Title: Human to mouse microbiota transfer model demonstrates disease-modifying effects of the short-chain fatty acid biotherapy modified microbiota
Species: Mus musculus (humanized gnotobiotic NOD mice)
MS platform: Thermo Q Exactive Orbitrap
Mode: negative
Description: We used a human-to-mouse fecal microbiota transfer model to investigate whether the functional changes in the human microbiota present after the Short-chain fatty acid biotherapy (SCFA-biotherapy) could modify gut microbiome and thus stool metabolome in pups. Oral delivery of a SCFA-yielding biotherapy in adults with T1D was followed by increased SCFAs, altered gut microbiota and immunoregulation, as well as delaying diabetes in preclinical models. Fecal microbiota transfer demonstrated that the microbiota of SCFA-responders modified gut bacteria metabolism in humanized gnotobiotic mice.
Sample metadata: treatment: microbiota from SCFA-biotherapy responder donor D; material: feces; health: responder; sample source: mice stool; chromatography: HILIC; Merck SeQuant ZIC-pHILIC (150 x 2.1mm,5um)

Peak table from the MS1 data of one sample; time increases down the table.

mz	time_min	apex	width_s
327.1808	4.85	1.9e6	5
319.2128	4.85	1.9e6	8
379.2117	4.85	1.9e6	9
317.1150	4.85	1.9e6	17
266.1270	4.85	1.9e6	8
201.1133	4.85	1.8e6	13
287.0565	4.85	1.7e6	12
244.6056	4.85	1.7e6	5
592.2254	4.85	1.6e6	7
253.1190	4.85	1.5e6	17
323.1619	4.85	1.4e6	9
327.1566	4.85	1.3e6	9
275.1866	4.85	1.3e6	9
277.0731	4.85	1.3e6	12
384.2111	4.85	1.3e6	8
391.1536	4.85	1.2e6	13
245.1394	4.85	1.2e6	20
377.5880	4.85	1.2e6	7
387.1773	4.85	1.1e6	8
429.2478	4.85	1.1e6	8
443.2287	4.85	1.1e6	14
336.1089	4.85	1.1e6	11
267.1603	4.85	1.0e6	14
408.1773	4.85	8.7e5	5
283.0828	4.85	8.5e5	35
412.2091	4.85	8.3e5	7
364.1042	4.85	8.2e5	17
213.1132	4.85	8.1e5	6
481.3168	4.85	8.0e5	5
241.1080	4.85	7.9e5	23
375.1559	4.85	6.8e5	8
357.1916	4.87	3.1e6	9
272.1358	4.87	2.6e6	5
425.2185	4.87	2.6e6	10
401.2170	4.87	2.5e6	8
271.1547	4.87	2.5e6	8
315.1809	4.87	2.5e6	7
269.1147	4.87	2.2e6	9
115.0764	4.87	2.2e6	12
403.2325	4.87	2.0e6	8
